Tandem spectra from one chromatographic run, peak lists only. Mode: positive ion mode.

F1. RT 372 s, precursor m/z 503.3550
m/z | 相対強度 %
193.0060 | 11
210.9715 | 11
212.9520 | 11
235.0981 | 10
259.1450 | 6
281.1550 | 8
285.1025 | 9
292.0879 | 9
324.9102 | 10
503.3541 | 100

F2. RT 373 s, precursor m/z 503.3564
m/z | 相対強度 %
126.9660 | 13
132.9670 | 9
174.9400 | 13
241.0966 | 11
251.1097 | 7
272.9582 | 6
345.1554 | 9
435.9873 | 7
499.0609 | 8
503.3561 | 100

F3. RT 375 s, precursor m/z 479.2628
m/z | 相対強度 %
126.0840 | 10
149.0616 | 10
179.0043 | 8
225.0517 | 10
366.1391 | 15
381.0033 | 9
386.2752 | 9
394.8121 | 9
415.9597 | 7
479.2612 | 100

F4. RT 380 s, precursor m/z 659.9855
m/z | 相対強度 %
233.0872 | 9
244.1392 | 10
301.0272 | 8
302.9876 | 12
365.0751 | 12
365.1353 | 100
366.0575 | 10
366.1402 | 30
381.6764 | 9
512.9737 | 9

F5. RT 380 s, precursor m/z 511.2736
m/z | 相対強度 %
204.0515 | 11
233.1868 | 100
234.1913 | 32
239.0978 | 10
279.0826 | 18
280.1425 | 16
281.1368 | 20
295.0253 | 11
369.7872 | 10
442.0638 | 12

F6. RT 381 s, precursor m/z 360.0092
m/z | 相対強度 %
105.0321 | 27
117.0635 | 12
143.0871 | 17
163.0739 | 100
164.0505 | 12
164.0793 | 21
260.9857 | 13
298.9670 | 14
310.9478 | 13
328.0087 | 12

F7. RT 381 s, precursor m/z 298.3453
m/z | 相対強度 %
115.0761 | 6
156.1840 | 5
158.1884 | 7
180.9833 | 7
184.2076 | 9
186.2015 | 5
186.2181 | 11
234.9628 | 5
247.8928 | 4
298.3443 | 100

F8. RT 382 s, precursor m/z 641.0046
m/z | 相対強度 %
255.1274 | 33
318.9869 | 37
321.3989 | 44
331.9555 | 40
353.1126 | 34
431.1050 | 30
559.2687 | 31
583.2745 | 33
602.0272 | 100
603.0306 | 86

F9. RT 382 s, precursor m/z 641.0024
m/z | 相対強度 %
307.2018 | 15
334.9517 | 11
393.2203 | 20
421.1487 | 9
516.1541 | 19
537.0082 | 11
539.9322 | 16
602.0253 | 100
639.3357 | 20
639.3765 | 17

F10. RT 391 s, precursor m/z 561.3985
m/z | 相対強度 %
150.0605 | 19
173.0773 | 12
195.1066 | 13
206.9995 | 15
284.8204 | 14
325.0028 | 13
388.2118 | 12
437.1146 | 13
443.0166 | 11
561.3977 | 100

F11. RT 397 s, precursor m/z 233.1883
m/z | 相対強度 %
133.1006 | 9
135.1117 | 9
161.0919 | 9
175.1130 | 7
176.1140 | 8
201.1280 | 10
202.1340 | 9
217.1564 | 100
218.1674 | 12
233.1877 | 90

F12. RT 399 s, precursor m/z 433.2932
m/z | 相対強度 %
173.1300 | 100
174.1343 | 6
185.1263 | 25
199.1812 | 9
216.1382 | 8
241.1720 | 8
255.2164 | 7
327.0138 | 8
327.2218 | 13
339.1628 | 7

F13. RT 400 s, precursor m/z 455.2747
m/z | 相対強度 %
136.9288 | 5
149.0904 | 5
301.1368 | 5
313.0891 | 4
335.2026 | 5
349.1568 | 4
375.1815 | 8
393.1906 | 4
396.2058 | 4
455.2753 | 100

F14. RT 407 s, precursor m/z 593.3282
m/z | 相対強度 %
112.1078 | 9
129.0710 | 6
192.8438 | 7
282.8660 | 8
309.2678 | 9
336.8867 | 8
352.7904 | 9
488.9997 | 8
532.2347 | 7
593.3307 | 100

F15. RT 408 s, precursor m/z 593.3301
m/z | 相対強度 %
213.0598 | 8
255.0398 | 12
256.2672 | 7
356.9129 | 11
357.0109 | 12
412.3937 | 11
468.3197 | 7
533.3141 | 8
590.3134 | 10
593.3288 | 100

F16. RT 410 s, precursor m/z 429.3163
m/z | 相対強度 %
123.1117 | 71
195.0774 | 100
219.2108 | 87
302.1682 | 68
324.3197 | 49
333.1382 | 60
341.2329 | 56
360.7841 | 53
363.2770 | 50
427.3024 | 59

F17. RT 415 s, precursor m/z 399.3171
m/z | 相対強度 %
99.0318 | 65
115.9541 | 100
131.0833 | 58
131.9784 | 79
204.9703 | 62
246.1046 | 86
337.2090 | 86
338.9842 | 61
351.9728 | 83
375.1577 | 76

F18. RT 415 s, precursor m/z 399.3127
m/z | 相対強度 %
113.9682 | 11
115.9557 | 15
201.9559 | 19
247.9484 | 15
270.9157 | 11
309.1315 | 11
337.1262 | 11
341.1721 | 11
359.1852 | 14
399.3105 | 100

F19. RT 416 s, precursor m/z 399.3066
m/z | 相対強度 %
115.9617 | 16
123.1138 | 8
136.1123 | 8
181.1232 | 11
271.9247 | 9
276.9677 | 8
289.9445 | 8
339.0026 | 8
358.2193 | 11
399.3083 | 100

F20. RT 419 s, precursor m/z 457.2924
m/z | 相対強度 %
118.9455 | 9
162.1238 | 19
166.1206 | 14
173.0940 | 9
180.1336 | 10
208.1368 | 22
226.1432 | 11
288.1269 | 9
356.1805 | 13
457.2944 | 100

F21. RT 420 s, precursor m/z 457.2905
m/z | 相対強度 %
122.0617 | 13
209.1232 | 33
226.1404 | 15
227.1418 | 13
281.1701 | 15
288.8297 | 13
331.2187 | 13
374.0229 | 16
455.2711 | 15
457.2908 | 100

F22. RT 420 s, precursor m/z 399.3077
m/z | 相対強度 %
115.9636 | 33
131.9730 | 12
133.9743 | 11
149.0306 | 15
151.0735 | 11
227.0714 | 12
270.1098 | 16
342.1832 | 13
397.2206 | 11
399.3057 | 100

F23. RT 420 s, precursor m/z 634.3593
m/z | 相対強度 %
214.1561 | 29
219.1464 | 17
233.1787 | 21
318.2139 | 19
319.2226 | 17
325.0728 | 17
462.2118 | 16
574.3003 | 19
574.3380 | 23
634.3592 | 100

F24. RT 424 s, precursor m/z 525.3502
m/z | 相対強度 %
143.0686 | 8
189.1320 | 9
216.1407 | 17
264.7930 | 10
314.1935 | 17
330.3311 | 9
429.2977 | 9
505.3144 | 11
523.2347 | 12
525.3488 | 100

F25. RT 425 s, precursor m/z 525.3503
m/z | 相対強度 %
99.0785 | 12
117.0823 | 12
182.1276 | 7
216.1412 | 11
295.1850 | 6
331.1722 | 6
331.2067 | 5
509.2944 | 6
523.2159 | 8
525.3490 | 100

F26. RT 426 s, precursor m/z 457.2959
m/z | 相対強度 %
158.9963 | 39
165.0516 | 43
165.0800 | 100
191.1804 | 41
217.0776 | 38
236.1257 | 47
257.1387 | 40
293.1768 | 39
359.1871 | 99
385.1355 | 37

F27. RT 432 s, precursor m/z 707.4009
m/z | 相対強度 %
125.1290 | 6
240.1290 | 6
329.1153 | 7
360.9079 | 6
416.0873 | 6
450.3887 | 6
531.0575 | 6
644.0099 | 8
645.0219 | 8
707.4003 | 100

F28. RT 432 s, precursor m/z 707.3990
m/z | 相対強度 %
115.0698 | 16
286.9888 | 12
338.1149 | 15
349.8610 | 11
454.1261 | 11
622.0248 | 13
655.6240 | 11
697.4485 | 17
705.4819 | 12
707.4051 | 100

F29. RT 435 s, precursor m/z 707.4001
m/z | 相対強度 %
140.9394 | 2
184.0707 | 2
537.4951 | 4
551.5108 | 4
552.5097 | 2
556.7837 | 2
557.4586 | 2
644.0109 | 2
659.4200 | 2
707.3960 | 100

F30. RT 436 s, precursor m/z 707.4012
m/z | 相対強度 %
95.0823 | 4
109.0963 | 4
165.1611 | 4
329.1901 | 3
493.4779 | 3
551.3335 | 3
551.5237 | 5
644.0154 | 5
705.3658 | 3
707.3997 | 100

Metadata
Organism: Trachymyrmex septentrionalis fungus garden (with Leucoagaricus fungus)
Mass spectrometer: maXis
Material: fungus garden
Method: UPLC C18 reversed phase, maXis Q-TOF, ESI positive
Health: healthy
Latitude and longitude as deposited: 34.41 N, 78.98 W
Extract: dichloromethane-methanol 2:1
Setting: North Carolina (colony collection site)
Study: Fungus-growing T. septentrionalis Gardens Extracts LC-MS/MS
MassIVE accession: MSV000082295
